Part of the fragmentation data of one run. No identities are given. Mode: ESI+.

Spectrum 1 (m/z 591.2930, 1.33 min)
591.2930 Th, 100
518.2681 Th, 6
517.7672 Th, 6
474.7484 Th, 6
474.2415 Th, 6
424.7125 Th, 6
361.2003 Th, 6
332.1435 Th, 31
251.1490 Th, 20
240.1334 Th, 8
223.1531 Th, 31
178.1320 Th, 14
129.0982 Th, 8
110.0652 Th, 12

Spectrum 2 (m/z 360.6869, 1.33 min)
360.6861 Th, 90
312.1655 Th, 20
289.1556 Th, 37
244.1322 Th, 42
185.1078 Th, 16
178.8367 Th, 20
176.1218 Th, 16
153.0606 Th, 24
143.1149 Th, 20
129.0957 Th, 50
116.0660 Th, 100
110.0663 Th, 76
86.0900 Th, 46
84.0712 Th, 32

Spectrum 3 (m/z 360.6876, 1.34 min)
360.6870 Th, 100
354.1671 Th, 24
289.1600 Th, 55
276.1334 Th, 20
251.1543 Th, 27
245.1293 Th, 25
226.1184 Th, 24
199.1771 Th, 32
176.1137 Th, 31
129.0927 Th, 33
116.0629 Th, 44
110.0620 Th, 63
84.0715 Th, 30
84.0364 Th, 33

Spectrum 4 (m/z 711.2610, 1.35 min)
711.2595 Th, 100
614.2816 Th, 30
613.2880 Th, 47
595.2691 Th, 29
594.1785 Th, 23
413.2056 Th, 29
344.1813 Th, 29
321.1542 Th, 45
296.1228 Th, 34
227.1009 Th, 29
199.1055 Th, 43
183.0741 Th, 19
167.0784 Th, 67
139.0814 Th, 45

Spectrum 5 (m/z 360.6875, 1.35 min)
360.6871 Th, 64
350.1666 Th, 13
289.1594 Th, 47
253.1300 Th, 18
244.1284 Th, 14
239.1389 Th, 12
226.1187 Th, 21
181.0515 Th, 13
129.0974 Th, 45
116.0656 Th, 100
111.0688 Th, 17
110.0653 Th, 76
86.0890 Th, 30
84.0392 Th, 27

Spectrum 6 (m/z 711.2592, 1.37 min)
711.2551 Th, 100
614.2867 Th, 22
613.2847 Th, 86
596.2712 Th, 34
595.2740 Th, 37
413.2062 Th, 36
368.0875 Th, 21
344.1836 Th, 56
321.1538 Th, 39
296.1252 Th, 40
227.0967 Th, 23
199.1020 Th, 23
167.0793 Th, 49
139.0826 Th, 45

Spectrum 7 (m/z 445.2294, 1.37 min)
361.0392 Th, 8
264.1006 Th, 5
263.1051 Th, 41
245.1101 Th, 100
244.1293 Th, 15
240.0947 Th, 6
227.0989 Th, 5
215.1331 Th, 7
201.1234 Th, 7
173.1245 Th, 7
147.0737 Th, 10
128.1030 Th, 4
86.0890 Th, 11
84.0347 Th, 10

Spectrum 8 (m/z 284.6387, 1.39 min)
283.1033 Th, 79
253.1309 Th, 17
240.1164 Th, 15
227.1133 Th, 28
171.1092 Th, 23
166.0555 Th, 25
156.0720 Th, 26
143.0439 Th, 18
137.0670 Th, 49
126.0516 Th, 39
111.0707 Th, 18
110.0633 Th, 100
98.0525 Th, 17
86.0870 Th, 33

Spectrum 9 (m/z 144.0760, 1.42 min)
144.0768 Th, 100
128.0382 Th, 5
127.0686 Th, 7
127.0344 Th, 12
126.0506 Th, 12
118.0627 Th, 8
117.0525 Th, 8
116.9579 Th, 7
103.0391 Th, 9
102.9633 Th, 17
99.0253 Th, 8
84.9519 Th, 11

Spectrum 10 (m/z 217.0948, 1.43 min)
217.0964 Th, 35
211.0112 Th, 7
201.0431 Th, 6
200.9992 Th, 7
161.0594 Th, 10
155.0348 Th, 6
145.0792 Th, 10
144.0756 Th, 100
143.0665 Th, 13
142.0542 Th, 6
129.0513 Th, 6
118.0838 Th, 6
93.0594 Th, 8
86.0878 Th, 10

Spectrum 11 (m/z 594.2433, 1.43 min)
594.2485 Th, 72
591.7930 Th, 18
591.2930 Th, 21
530.2436 Th, 29
463.1466 Th, 69
392.1090 Th, 23
376.1658 Th, 32
358.1584 Th, 23
348.1189 Th, 53
332.1397 Th, 26
219.0788 Th, 77
202.0487 Th, 25
138.0504 Th, 100
132.0979 Th, 37

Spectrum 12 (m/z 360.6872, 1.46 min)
360.6877 Th, 73
355.1639 Th, 8
336.1296 Th, 9
312.6620 Th, 8
312.1570 Th, 17
303.1544 Th, 14
289.1574 Th, 45
129.0971 Th, 60
116.0646 Th, 100
111.0638 Th, 8
110.0656 Th, 92
88.0333 Th, 12
86.0891 Th, 18
84.0726 Th, 28

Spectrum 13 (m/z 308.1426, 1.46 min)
284.1423 Th, 30
275.1372 Th, 39
240.1314 Th, 59
222.1210 Th, 33
195.1123 Th, 34
150.0527 Th, 63
129.0972 Th, 100
120.0753 Th, 32
116.0639 Th, 36
104.0455 Th, 44
102.0497 Th, 34
86.0898 Th, 37
84.0714 Th, 51
84.0366 Th, 96

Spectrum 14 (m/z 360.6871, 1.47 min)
360.6881 Th, 84
336.1246 Th, 10
303.1549 Th, 29
289.1545 Th, 24
253.1276 Th, 12
176.1146 Th, 8
166.0556 Th, 9
129.0980 Th, 19
117.0646 Th, 10
116.0652 Th, 100
111.0670 Th, 9
110.0648 Th, 55
86.0876 Th, 13
84.0733 Th, 24

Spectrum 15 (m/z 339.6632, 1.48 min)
322.1142 Th, 30
304.1026 Th, 45
244.1272 Th, 34
235.0812 Th, 100
227.1007 Th, 13
217.0736 Th, 20
193.0678 Th, 19
190.0567 Th, 54
189.0753 Th, 14
165.0702 Th, 24
161.0621 Th, 14
147.0724 Th, 35
130.0446 Th, 18
86.0894 Th, 22

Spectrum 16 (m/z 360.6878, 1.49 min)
360.6865 Th, 100
359.1439 Th, 9
352.1682 Th, 7
336.1264 Th, 10
289.1572 Th, 49
235.1216 Th, 8
226.1190 Th, 8
176.1138 Th, 10
166.0559 Th, 10
129.0966 Th, 58
117.0659 Th, 9
116.0649 Th, 90
110.0654 Th, 89
84.0724 Th, 22

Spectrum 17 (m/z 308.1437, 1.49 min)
284.1387 Th, 100
276.1368 Th, 21
240.1338 Th, 64
222.1224 Th, 35
205.0932 Th, 43
188.0660 Th, 33
181.0958 Th, 45
150.0545 Th, 24
130.0434 Th, 39
129.0952 Th, 90
104.0454 Th, 36
102.0492 Th, 23
84.0726 Th, 62
84.0381 Th, 31

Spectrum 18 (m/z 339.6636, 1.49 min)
322.1138 Th, 31
305.1032 Th, 10
304.1026 Th, 28
244.1272 Th, 32
236.0812 Th, 11
235.0792 Th, 100
227.0984 Th, 14
217.0679 Th, 13
190.0583 Th, 30
189.0718 Th, 14
165.0728 Th, 13
147.0726 Th, 12
101.0626 Th, 10
86.0875 Th, 14

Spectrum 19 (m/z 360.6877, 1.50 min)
360.6892 Th, 89
333.0533 Th, 21
303.1569 Th, 9
289.1567 Th, 31
239.1439 Th, 11
226.1148 Th, 7
176.1150 Th, 15
129.0968 Th, 43
116.0656 Th, 100
110.0653 Th, 51
88.0304 Th, 8
84.0733 Th, 22
84.0364 Th, 16
83.0525 Th, 12

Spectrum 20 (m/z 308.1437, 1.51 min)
284.1504 Th, 21
275.1374 Th, 48
261.1436 Th, 22
240.1366 Th, 49
222.1208 Th, 32
205.0889 Th, 22
188.0661 Th, 17
133.0271 Th, 17
129.0973 Th, 100
116.0657 Th, 21
104.0463 Th, 69
102.0473 Th, 16
84.0716 Th, 81
84.0363 Th, 41

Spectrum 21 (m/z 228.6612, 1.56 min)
211.1621 Th, 7
210.1585 Th, 8
208.0742 Th, 7
200.1759 Th, 9
197.1617 Th, 25
181.0942 Th, 12
138.1257 Th, 14
130.0996 Th, 6
129.0950 Th, 26
120.0787 Th, 6
116.0648 Th, 100
101.1010 Th, 8
86.0906 Th, 27
84.0737 Th, 58

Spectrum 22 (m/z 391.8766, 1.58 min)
292.1038 Th, 7
217.1162 Th, 9
215.1400 Th, 5
197.1252 Th, 100
195.1133 Th, 6
194.1271 Th, 5
171.1108 Th, 7
169.1269 Th, 5
130.0986 Th, 6
129.0952 Th, 17
102.0473 Th, 6
87.0487 Th, 6
86.0866 Th, 8
84.0727 Th, 21

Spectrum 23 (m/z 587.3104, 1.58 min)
587.3113 Th, 100
585.2889 Th, 14
578.3392 Th, 16
578.3080 Th, 23
491.1119 Th, 12
425.2010 Th, 12
360.1385 Th, 13
355.1223 Th, 12
293.1318 Th, 14
284.1520 Th, 12
217.1135 Th, 55
153.0603 Th, 13
129.0998 Th, 27
86.0884 Th, 28

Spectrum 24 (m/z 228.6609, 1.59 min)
201.1795 Th, 21
201.0920 Th, 20
183.1524 Th, 18
175.0834 Th, 17
157.1294 Th, 24
153.1185 Th, 14
129.0960 Th, 65
124.9867 Th, 15
117.0659 Th, 32
116.0669 Th, 95
86.0911 Th, 37
85.0777 Th, 23
85.0534 Th, 16
84.0731 Th, 100

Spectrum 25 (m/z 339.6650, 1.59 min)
322.1121 Th, 55
304.1093 Th, 18
294.1212 Th, 19
244.1258 Th, 24
235.0808 Th, 100
195.1116 Th, 17
190.0592 Th, 42
179.0893 Th, 18
175.0047 Th, 18
147.0692 Th, 23
130.0474 Th, 21
86.0893 Th, 34
84.0733 Th, 37
84.0355 Th, 17

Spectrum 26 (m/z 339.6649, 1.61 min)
322.1180 Th, 100
304.1046 Th, 35
252.1280 Th, 17
244.1267 Th, 22
235.0810 Th, 96
217.0688 Th, 18
207.0838 Th, 27
193.0670 Th, 27
165.0756 Th, 40
147.0718 Th, 24
130.0433 Th, 48
110.0693 Th, 20
101.0643 Th, 20
84.0375 Th, 22

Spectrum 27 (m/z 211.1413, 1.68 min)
211.1416 Th, 100
183.1442 Th, 11
183.1087 Th, 5
166.0928 Th, 4
162.0177 Th, 6
154.0667 Th, 4
120.0749 Th, 4
116.0622 Th, 4
114.0850 Th, 4
114.0722 Th, 4
110.0648 Th, 6
98.0514 Th, 6
86.0879 Th, 29
84.9491 Th, 11

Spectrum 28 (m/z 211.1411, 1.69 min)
211.1400 Th, 100
205.1372 Th, 6
205.0775 Th, 4
194.0854 Th, 6
183.1423 Th, 5
154.0694 Th, 10
152.0643 Th, 4
146.0500 Th, 4
138.1231 Th, 4
138.0997 Th, 3
127.0907 Th, 3
125.9842 Th, 4
86.0862 Th, 11
84.9530 Th, 3

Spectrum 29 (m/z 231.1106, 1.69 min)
231.1120 Th, 21
214.0863 Th, 37
188.0679 Th, 21
181.0909 Th, 10
168.0806 Th, 17
167.0714 Th, 10
158.0917 Th, 100
156.0752 Th, 12
154.0580 Th, 14
144.0729 Th, 14
143.0702 Th, 19
130.0619 Th, 32
129.0654 Th, 9
104.0257 Th, 9

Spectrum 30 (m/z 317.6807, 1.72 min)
309.1668 Th, 32
286.1674 Th, 68
255.1041 Th, 26
244.1249 Th, 90
173.1281 Th, 44
148.0563 Th, 65
142.0829 Th, 87
136.0695 Th, 100
130.0438 Th, 87
129.0948 Th, 57
102.0477 Th, 41
86.0881 Th, 22
84.0726 Th, 43
84.0368 Th, 33

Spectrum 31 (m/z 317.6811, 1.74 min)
300.1671 Th, 16
292.1625 Th, 26
286.1666 Th, 21
244.1286 Th, 42
227.1022 Th, 29
173.1222 Th, 25
173.0917 Th, 13
148.0542 Th, 18
147.0741 Th, 19
136.0710 Th, 100
129.0958 Th, 56
119.0422 Th, 15
84.0733 Th, 30
84.0377 Th, 18

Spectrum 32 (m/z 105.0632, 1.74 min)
105.0623 Th, 100
103.0498 Th, 14
79.0429 Th, 9

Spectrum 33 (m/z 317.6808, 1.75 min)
309.1662 Th, 12
292.1623 Th, 23
286.1661 Th, 23
244.1274 Th, 67
227.0993 Th, 27
173.1241 Th, 17
147.0708 Th, 17
136.0706 Th, 100
130.0470 Th, 22
129.0974 Th, 80
102.0488 Th, 24
91.0452 Th, 16
84.0731 Th, 51
84.0370 Th, 30

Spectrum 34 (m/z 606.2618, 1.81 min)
606.2662 Th, 90
588.2448 Th, 23
476.1721 Th, 24
475.1727 Th, 81
447.1754 Th, 23
376.1751 Th, 52
346.1246 Th, 60
245.0745 Th, 62
231.0930 Th, 53
217.0786 Th, 19
203.1021 Th, 100
185.0908 Th, 20
140.0655 Th, 43
84.0362 Th, 27

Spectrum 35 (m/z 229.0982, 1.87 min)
229.0984 Th, 45
212.0394 Th, 2
182.0972 Th, 9
181.0938 Th, 100
159.9686 Th, 2
153.0982 Th, 8
125.0647 Th, 26
104.0480 Th, 3
84.0364 Th, 3

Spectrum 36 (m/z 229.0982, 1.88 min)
229.0975 Th, 51
213.1388 Th, 3
182.1022 Th, 3
181.0931 Th, 100
153.0976 Th, 9
125.1635 Th, 2
125.0664 Th, 22
86.0920 Th, 3
84.0363 Th, 3

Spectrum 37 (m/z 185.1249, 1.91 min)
185.1257 Th, 100
181.9425 Th, 3
180.9966 Th, 3
174.9878 Th, 3
160.9677 Th, 3
157.1269 Th, 11
148.9607 Th, 3
140.1004 Th, 4
128.0497 Th, 4
115.0897 Th, 5
112.1043 Th, 9
90.9342 Th, 4
87.0982 Th, 3
86.0881 Th, 39

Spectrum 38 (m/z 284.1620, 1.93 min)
259.0894 Th, 15
239.9866 Th, 26
226.1208 Th, 13
198.0848 Th, 11
176.1071 Th, 16
143.1141 Th, 27
129.0986 Th, 15
116.0647 Th, 100
109.0242 Th, 10
101.0654 Th, 10
86.0885 Th, 31
84.9543 Th, 14
84.0721 Th, 32
83.0531 Th, 16

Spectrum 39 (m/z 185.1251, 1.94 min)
185.1244 Th, 100
159.0507 Th, 3
158.1332 Th, 4
157.1285 Th, 29
155.0097 Th, 3
152.0170 Th, 3
144.9666 Th, 3
140.1004 Th, 20
128.0487 Th, 3
125.9761 Th, 3
114.0886 Th, 4
112.1070 Th, 10
90.9444 Th, 3
86.0880 Th, 76

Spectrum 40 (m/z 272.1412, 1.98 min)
268.1653 Th, 22
258.1100 Th, 33
241.0807 Th, 40
226.1150 Th, 67
213.0894 Th, 22
195.0738 Th, 25
171.1087 Th, 25
143.1149 Th, 86
130.0436 Th, 49
115.0770 Th, 31
101.0630 Th, 31
86.0883 Th, 54
85.0201 Th, 23
84.0367 Th, 100

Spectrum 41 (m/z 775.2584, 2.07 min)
775.2581 Th, 100
678.2863 Th, 9
677.2826 Th, 37
658.1771 Th, 24
560.2007 Th, 11
431.1614 Th, 14
330.1156 Th, 12
282.1074 Th, 12
264.0985 Th, 12
254.1108 Th, 15
188.0717 Th, 9
181.0580 Th, 9
171.0730 Th, 9
153.0612 Th, 11

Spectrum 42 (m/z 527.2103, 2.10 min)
527.2097 Th, 65
430.2293 Th, 15
429.2361 Th, 71
411.2159 Th, 21
396.1167 Th, 24
330.1643 Th, 40
312.1528 Th, 27
299.1002 Th, 38
266.1450 Th, 16
229.1151 Th, 50
201.1203 Th, 100
183.1083 Th, 35
102.0491 Th, 12
84.0359 Th, 17

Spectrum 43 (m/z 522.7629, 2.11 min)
522.7630 Th, 28
472.2398 Th, 18
356.1905 Th, 18
333.1498 Th, 22
332.1432 Th, 100
242.1469 Th, 18
240.1319 Th, 15
239.1461 Th, 13
235.0879 Th, 25
148.0551 Th, 25
131.1117 Th, 14
129.0979 Th, 29
86.0883 Th, 56
84.0735 Th, 16

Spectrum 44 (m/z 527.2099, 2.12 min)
527.2042 Th, 46
429.2355 Th, 100
312.1528 Th, 41
299.1012 Th, 31
266.1484 Th, 33
263.1373 Th, 25
229.1140 Th, 54
203.0952 Th, 27
201.1198 Th, 96
183.1100 Th, 42
131.1120 Th, 31
102.0485 Th, 24
86.0877 Th, 79
84.0363 Th, 28

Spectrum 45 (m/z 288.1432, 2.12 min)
280.0942 Th, 23
245.1290 Th, 56
217.1265 Th, 24
217.0767 Th, 19
215.1157 Th, 19
168.0780 Th, 22
143.1131 Th, 27
130.0793 Th, 21
129.0969 Th, 39
120.0760 Th, 100
116.0644 Th, 40
106.0416 Th, 29
86.0879 Th, 58
84.0382 Th, 54

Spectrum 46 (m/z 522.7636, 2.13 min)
522.7634 Th, 21
472.2386 Th, 16
356.1844 Th, 15
333.1462 Th, 14
332.1443 Th, 100
242.1474 Th, 22
240.1313 Th, 14
235.0896 Th, 18
185.0885 Th, 12
148.0546 Th, 23
131.1124 Th, 12
129.0965 Th, 28
86.0887 Th, 72
84.0732 Th, 23

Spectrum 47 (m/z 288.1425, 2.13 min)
245.1227 Th, 25
217.1346 Th, 17
214.1035 Th, 13
197.0917 Th, 18
183.0911 Th, 20
171.0711 Th, 15
129.0948 Th, 21
124.0352 Th, 16
120.0749 Th, 100
116.0633 Th, 56
113.0589 Th, 14
106.0432 Th, 46
86.0905 Th, 60
84.0355 Th, 60

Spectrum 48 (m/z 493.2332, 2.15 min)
483.1743 Th, 7
372.1552 Th, 10
263.1386 Th, 40
258.1044 Th, 12
230.1554 Th, 13
230.1108 Th, 13
229.1520 Th, 100
216.1180 Th, 7
129.0609 Th, 22
120.0753 Th, 21
116.0633 Th, 16
102.0494 Th, 7
101.0655 Th, 8
84.0364 Th, 32

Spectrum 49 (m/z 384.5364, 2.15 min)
363.6785 Th, 18
363.1770 Th, 51
315.1519 Th, 38
296.1576 Th, 20
286.1745 Th, 42
266.1234 Th, 21
259.1344 Th, 19
229.1526 Th, 56
217.1139 Th, 28
155.0875 Th, 37
110.0649 Th, 100
101.0637 Th, 24
86.0897 Th, 22
84.0368 Th, 22

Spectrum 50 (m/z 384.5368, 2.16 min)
363.6783 Th, 21
363.1778 Th, 100
315.1516 Th, 44
296.1608 Th, 21
266.1228 Th, 28
259.1344 Th, 20
229.1525 Th, 33
217.1157 Th, 29
183.1466 Th, 18
155.0883 Th, 33
110.0650 Th, 87
101.0632 Th, 21
86.0881 Th, 20
84.0370 Th, 26

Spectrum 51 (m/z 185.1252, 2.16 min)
185.1251 Th, 100
170.0455 Th, 3
164.0779 Th, 3
161.0681 Th, 3
157.1274 Th, 5
154.0929 Th, 3
141.0991 Th, 4
140.0995 Th, 12
129.0562 Th, 3
114.0871 Th, 10
112.1063 Th, 5
105.0603 Th, 3
98.0529 Th, 3
86.0891 Th, 29

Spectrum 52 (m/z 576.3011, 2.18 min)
576.2992 Th, 50
428.2132 Th, 24
420.2198 Th, 16
419.7198 Th, 28
376.1899 Th, 16
350.1379 Th, 16
331.1603 Th, 20
314.1699 Th, 100
266.1249 Th, 22
245.1273 Th, 18
217.1178 Th, 30
213.1204 Th, 16
155.0889 Th, 18
110.0652 Th, 31

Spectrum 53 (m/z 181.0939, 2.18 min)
181.0922 Th, 100
163.0826 Th, 5
154.1022 Th, 2
153.1360 Th, 3
153.1037 Th, 3
153.0681 Th, 2
141.9549 Th, 6
138.0617 Th, 2
129.9741 Th, 2
125.0675 Th, 10
111.0731 Th, 2
109.0424 Th, 2
90.9408 Th, 2
84.0353 Th, 2

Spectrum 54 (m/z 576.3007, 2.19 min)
576.2972 Th, 53
428.2138 Th, 33
419.7194 Th, 30
363.1759 Th, 16
331.1600 Th, 27
315.1709 Th, 15
314.1698 Th, 100
266.1231 Th, 22
245.1260 Th, 28
235.1163 Th, 16
217.1179 Th, 31
213.1218 Th, 16
155.0886 Th, 20
110.0651 Th, 19

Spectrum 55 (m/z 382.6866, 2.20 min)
363.1776 Th, 25
350.6871 Th, 16
341.6820 Th, 32
315.1522 Th, 18
259.0736 Th, 20
245.1682 Th, 15
244.1641 Th, 100
217.1278 Th, 24
196.0573 Th, 38
195.0727 Th, 32
167.0772 Th, 44
110.0650 Th, 35
102.0484 Th, 22
84.0370 Th, 27

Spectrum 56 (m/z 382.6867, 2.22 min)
350.6880 Th, 11
341.6825 Th, 31
277.0843 Th, 11
259.0741 Th, 33
245.1671 Th, 12
244.1638 Th, 100
217.1310 Th, 18
196.0582 Th, 34
195.0737 Th, 28
185.0893 Th, 14
167.0780 Th, 40
147.1084 Th, 12
102.0484 Th, 15
84.0369 Th, 14

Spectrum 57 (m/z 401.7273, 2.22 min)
396.2610 Th, 11
299.2068 Th, 29
261.1239 Th, 14
244.1278 Th, 100
227.0998 Th, 16
217.1172 Th, 13
183.1472 Th, 9
181.1296 Th, 10
147.0727 Th, 34
136.0693 Th, 29
130.0436 Th, 16
129.0973 Th, 19
86.0884 Th, 8
84.0736 Th, 46

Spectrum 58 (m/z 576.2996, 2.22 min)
576.2939 Th, 88
468.2462 Th, 29
428.2132 Th, 83
419.7220 Th, 31
331.1617 Th, 98
314.1709 Th, 100
266.1233 Th, 31
245.1275 Th, 56
235.1177 Th, 25
226.1161 Th, 41
217.1300 Th, 63
155.0889 Th, 37
120.0734 Th, 66
110.0642 Th, 51

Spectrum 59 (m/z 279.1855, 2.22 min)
256.1663 Th, 10
230.1487 Th, 25
213.1523 Th, 5
208.1583 Th, 13
197.1609 Th, 4
185.1613 Th, 6
183.1463 Th, 4
130.0997 Th, 7
129.0970 Th, 59
117.0668 Th, 8
116.0649 Th, 100
86.0888 Th, 23
84.0726 Th, 37
84.0362 Th, 8

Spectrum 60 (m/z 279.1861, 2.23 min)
256.1654 Th, 11
230.1456 Th, 28
212.1349 Th, 6
208.1532 Th, 15
199.1529 Th, 9
183.1499 Th, 5
147.1075 Th, 5
129.0968 Th, 86
118.0684 Th, 5
117.0645 Th, 10
116.0648 Th, 100
86.0901 Th, 21
84.0738 Th, 34
84.0383 Th, 8

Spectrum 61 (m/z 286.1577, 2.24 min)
244.1352 Th, 16
243.1321 Th, 77
216.1342 Th, 12
215.1376 Th, 100
213.0851 Th, 56
197.1256 Th, 46
133.0561 Th, 24
129.0623 Th, 12
120.0738 Th, 18
102.0499 Th, 23
88.0319 Th, 33
87.0479 Th, 12
86.0896 Th, 53
84.0369 Th, 17

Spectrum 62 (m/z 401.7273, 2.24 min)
244.1290 Th, 100
231.1659 Th, 25
219.1263 Th, 18
217.1166 Th, 18
213.1548 Th, 17
173.0883 Th, 16
147.0723 Th, 18
136.0691 Th, 95
129.0961 Th, 52
110.0651 Th, 17
101.0650 Th, 23
86.0887 Th, 63
84.0735 Th, 53
84.0356 Th, 18

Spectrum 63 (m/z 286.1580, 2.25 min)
251.1585 Th, 12
244.1375 Th, 17
243.1317 Th, 62
215.1374 Th, 100
213.0851 Th, 68
197.1285 Th, 18
133.0559 Th, 40
120.0745 Th, 35
110.0645 Th, 12
98.9998 Th, 13
88.0314 Th, 18
86.0888 Th, 45
84.0733 Th, 12
84.0357 Th, 40

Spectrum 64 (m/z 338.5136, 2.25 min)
312.1562 Th, 14
274.1514 Th, 14
266.1602 Th, 20
245.1279 Th, 14
244.1641 Th, 100
240.1236 Th, 14
226.1534 Th, 14
226.1263 Th, 27
217.1305 Th, 21
147.1081 Th, 30
129.0977 Th, 18
120.0756 Th, 24
110.0646 Th, 83
84.0732 Th, 43

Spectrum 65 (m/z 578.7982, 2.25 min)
578.7975 Th, 100
576.2916 Th, 39
575.2838 Th, 31
428.2129 Th, 20
331.1622 Th, 23
314.1710 Th, 34
245.1273 Th, 25
226.1163 Th, 19
218.1239 Th, 12
217.1167 Th, 77
209.0901 Th, 17
167.0780 Th, 13
139.0815 Th, 13
120.0757 Th, 17

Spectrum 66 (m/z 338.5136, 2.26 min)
312.1514 Th, 20
274.1513 Th, 15
245.1658 Th, 15
244.1643 Th, 100
240.1260 Th, 17
226.1277 Th, 25
217.1304 Th, 17
147.1078 Th, 25
130.0812 Th, 11
129.0973 Th, 20
120.0748 Th, 19
110.0658 Th, 74
104.0468 Th, 13
84.0731 Th, 36

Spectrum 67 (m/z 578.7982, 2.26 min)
578.7963 Th, 74
577.2914 Th, 26
576.2892 Th, 68
575.2828 Th, 50
429.2189 Th, 22
428.2140 Th, 35
331.1608 Th, 46
314.1693 Th, 78
266.1242 Th, 29
245.1290 Th, 45
226.1167 Th, 34
217.1170 Th, 100
120.0745 Th, 41
110.0657 Th, 31

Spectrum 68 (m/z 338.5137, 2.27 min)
312.1506 Th, 16
298.1554 Th, 19
274.1536 Th, 11
266.1599 Th, 11
244.1651 Th, 100
240.1252 Th, 14
226.1269 Th, 30
217.1317 Th, 15
147.1093 Th, 28
130.0821 Th, 13
129.0966 Th, 16
120.0751 Th, 12
110.0652 Th, 68
84.0735 Th, 34

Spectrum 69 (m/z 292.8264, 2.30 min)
258.1476 Th, 16
245.1722 Th, 18
244.1651 Th, 74
240.1308 Th, 45
226.1534 Th, 16
217.1311 Th, 14
147.1079 Th, 37
130.0813 Th, 22
129.0974 Th, 76
120.0754 Th, 100
101.1016 Th, 15
86.0884 Th, 16
84.0730 Th, 98
84.0361 Th, 15

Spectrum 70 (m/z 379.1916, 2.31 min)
327.1582 Th, 16
326.6691 Th, 32
282.1459 Th, 16
227.1007 Th, 45
217.0816 Th, 18
199.1027 Th, 28
185.0892 Th, 50
157.0936 Th, 100
120.0582 Th, 27
110.0664 Th, 20
87.0474 Th, 23
86.0892 Th, 82
84.0742 Th, 18
84.0368 Th, 22

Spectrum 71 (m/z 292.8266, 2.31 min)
261.0954 Th, 12
244.1627 Th, 91
241.1206 Th, 11
226.1477 Th, 17
181.1010 Th, 18
147.1067 Th, 15
130.1017 Th, 11
130.0826 Th, 12
129.0967 Th, 69
120.0769 Th, 82
110.0608 Th, 11
104.0454 Th, 16
86.0893 Th, 20
84.0732 Th, 100

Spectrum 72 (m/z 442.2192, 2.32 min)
245.0749 Th, 51
217.0808 Th, 47
213.1234 Th, 41
203.0988 Th, 100
185.0899 Th, 35
140.0648 Th, 45
129.0965 Th, 57
116.0653 Th, 78
110.0640 Th, 69
102.0481 Th, 62
101.0648 Th, 54
86.0891 Th, 94
84.0728 Th, 35
84.0376 Th, 90

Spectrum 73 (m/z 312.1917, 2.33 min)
310.2139 Th, 28
272.1372 Th, 18
196.1104 Th, 9
195.1106 Th, 100
167.1152 Th, 38
140.1221 Th, 10
139.1187 Th, 48
129.0977 Th, 12
122.0885 Th, 13
120.0752 Th, 17
110.0910 Th, 9
86.0889 Th, 17
84.0726 Th, 9
83.0547 Th, 15

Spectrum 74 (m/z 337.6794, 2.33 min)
268.1657 Th, 4
261.1228 Th, 14
245.1304 Th, 12
244.1278 Th, 100
234.1303 Th, 3
233.1268 Th, 18
227.1004 Th, 11
171.1091 Th, 18
147.0721 Th, 18
144.1164 Th, 5
143.1134 Th, 68
136.0708 Th, 8
130.0451 Th, 14
84.0369 Th, 6

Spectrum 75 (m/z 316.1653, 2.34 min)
273.1342 Th, 10
272.1347 Th, 100
240.1337 Th, 11
229.1531 Th, 33
213.0839 Th, 12
200.1499 Th, 19
188.0919 Th, 11
183.1221 Th, 12
130.0438 Th, 12
129.0976 Th, 22
120.0765 Th, 11
112.0808 Th, 14
104.0463 Th, 15
84.0361 Th, 13

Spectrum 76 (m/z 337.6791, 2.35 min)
268.1652 Th, 3
262.1288 Th, 3
261.1210 Th, 12
245.1304 Th, 10
244.1275 Th, 100
233.1265 Th, 19
227.1010 Th, 11
171.1099 Th, 15
147.0727 Th, 18
144.1157 Th, 6
143.1136 Th, 63
136.0708 Th, 11
130.0451 Th, 16
84.0363 Th, 8

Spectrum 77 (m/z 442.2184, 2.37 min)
425.7401 Th, 23
253.1284 Th, 29
245.0745 Th, 45
231.0964 Th, 30
217.0800 Th, 28
213.1204 Th, 20
203.1001 Th, 100
185.0894 Th, 23
129.0976 Th, 39
116.0646 Th, 89
110.0652 Th, 98
102.0473 Th, 29
86.0883 Th, 57
84.0360 Th, 83

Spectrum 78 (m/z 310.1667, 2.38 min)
286.1662 Th, 6
245.1444 Th, 16
244.1636 Th, 100
226.1524 Th, 10
217.1301 Th, 14
147.1076 Th, 17
130.0818 Th, 10
129.0977 Th, 11
120.0749 Th, 21
116.0645 Th, 6
105.0497 Th, 5
104.0461 Th, 78
86.0894 Th, 5
84.0731 Th, 16

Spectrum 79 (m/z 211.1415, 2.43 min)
211.1420 Th, 100
183.1448 Th, 8
158.0705 Th, 1
156.1560 Th, 1
155.1499 Th, 2
155.0766 Th, 1
154.0691 Th, 10
153.0603 Th, 2
143.9937 Th, 1
138.1236 Th, 4
114.0846 Th, 4
98.0542 Th, 5
87.0905 Th, 2
86.0883 Th, 19

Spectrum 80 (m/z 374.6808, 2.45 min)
245.1416 Th, 14
244.1587 Th, 100
233.0886 Th, 42
226.1471 Th, 8
217.1264 Th, 17
215.0787 Th, 11
185.0852 Th, 34
167.0744 Th, 67
147.1055 Th, 12
129.0937 Th, 7
104.0441 Th, 9
102.0463 Th, 9
84.0715 Th, 8
84.0345 Th, 7

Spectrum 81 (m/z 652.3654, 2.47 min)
652.3654 Th, 20
441.2274 Th, 9
440.2249 Th, 41
410.2607 Th, 4
409.2571 Th, 17
381.2638 Th, 5
310.1935 Th, 11
245.1161 Th, 11
244.1133 Th, 100
213.1453 Th, 7
197.1142 Th, 9
185.1508 Th, 7
169.1203 Th, 10
147.0634 Th, 10

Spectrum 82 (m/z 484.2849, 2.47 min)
484.2844 Th, 38
466.2775 Th, 4
385.2215 Th, 11
273.1458 Th, 12
272.1433 Th, 100
270.1646 Th, 5
254.1318 Th, 3
216.1267 Th, 6
215.1242 Th, 63
213.1457 Th, 8
185.1507 Th, 12
155.0682 Th, 23
127.0737 Th, 21
86.0836 Th, 8

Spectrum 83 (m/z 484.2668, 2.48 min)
484.2674 Th, 40
466.2546 Th, 5
385.2080 Th, 14
367.1962 Th, 5
273.1367 Th, 13
272.1336 Th, 100
270.1542 Th, 5
216.1176 Th, 6
215.1162 Th, 68
213.1363 Th, 9
185.1436 Th, 11
155.0625 Th, 23
127.0687 Th, 22
86.0807 Th, 9

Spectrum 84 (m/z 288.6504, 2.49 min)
252.1274 Th, 5
251.1248 Th, 38
224.1347 Th, 4
223.1321 Th, 33
178.1136 Th, 24
161.0891 Th, 4
138.0473 Th, 7
117.0566 Th, 4
116.0536 Th, 58
111.0575 Th, 7
110.0544 Th, 100
95.0455 Th, 3
86.0807 Th, 19
83.0445 Th, 4

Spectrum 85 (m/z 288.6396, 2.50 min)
252.1182 Th, 8
251.1151 Th, 60
224.1261 Th, 6
223.1234 Th, 43
206.0994 Th, 3
183.1215 Th, 5
178.1061 Th, 18
161.0834 Th, 5
138.0428 Th, 5
117.0519 Th, 6
116.0491 Th, 93
111.0534 Th, 6
110.0503 Th, 100
86.0771 Th, 33

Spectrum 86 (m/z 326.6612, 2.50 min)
310.1701 Th, 14
245.0960 Th, 12
244.0948 Th, 100
227.0689 Th, 15
213.1296 Th, 19
197.0998 Th, 13
186.1405 Th, 5
185.1375 Th, 38
169.1076 Th, 22
147.0520 Th, 23
130.0269 Th, 10
128.0839 Th, 4
86.0768 Th, 31
84.0253 Th, 8

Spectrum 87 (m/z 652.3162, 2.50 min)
652.3146 Th, 21
441.1934 Th, 9
440.1918 Th, 40
427.1989 Th, 15
409.2259 Th, 20
310.1711 Th, 9
245.0969 Th, 14
244.0950 Th, 100
229.1227 Th, 7
213.1289 Th, 10
197.0989 Th, 12
185.1371 Th, 10
169.1074 Th, 14
147.0524 Th, 12

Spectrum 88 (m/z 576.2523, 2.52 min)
576.2526 Th, 100
461.2068 Th, 26
439.2178 Th, 6
327.1525 Th, 11
326.1507 Th, 67
252.1069 Th, 6
251.1062 Th, 58
229.1127 Th, 12
223.1154 Th, 45
211.1058 Th, 32
183.1144 Th, 33
178.1001 Th, 33
116.0450 Th, 13
110.0464 Th, 46

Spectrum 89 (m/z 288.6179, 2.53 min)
252.1006 Th, 9
251.0978 Th, 41
224.1082 Th, 3
223.1063 Th, 49
206.0803 Th, 4
181.0665 Th, 3
178.0941 Th, 25
138.0322 Th, 4
120.0495 Th, 5
116.0406 Th, 68
111.0457 Th, 7
110.0421 Th, 100
95.0337 Th, 5
86.0710 Th, 25

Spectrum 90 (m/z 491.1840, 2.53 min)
263.0829 Th, 5
235.0936 Th, 9
230.1078 Th, 10
229.1048 Th, 100
136.0422 Th, 20

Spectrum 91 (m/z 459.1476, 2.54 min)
459.1470 Th, 30
361.1064 Th, 18
360.1029 Th, 100
294.1071 Th, 3
264.0754 Th, 7
263.0729 Th, 51
229.0961 Th, 6
198.0789 Th, 7
197.0774 Th, 70
170.0918 Th, 3
169.0887 Th, 41
126.0176 Th, 6
98.0294 Th, 8
86.0677 Th, 3

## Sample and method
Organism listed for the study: Homo sapiens
Instrument: maXis
Extract: SPE, 100% methanol elution
Medium: tryptic soy broth
Method: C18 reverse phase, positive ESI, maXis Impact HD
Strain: Lactobacillus jensenii JV-V16
Setting: aerobic
Material: culture supernatant
Data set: HMP cultures full set
Tags: bacteria, cultures, gut
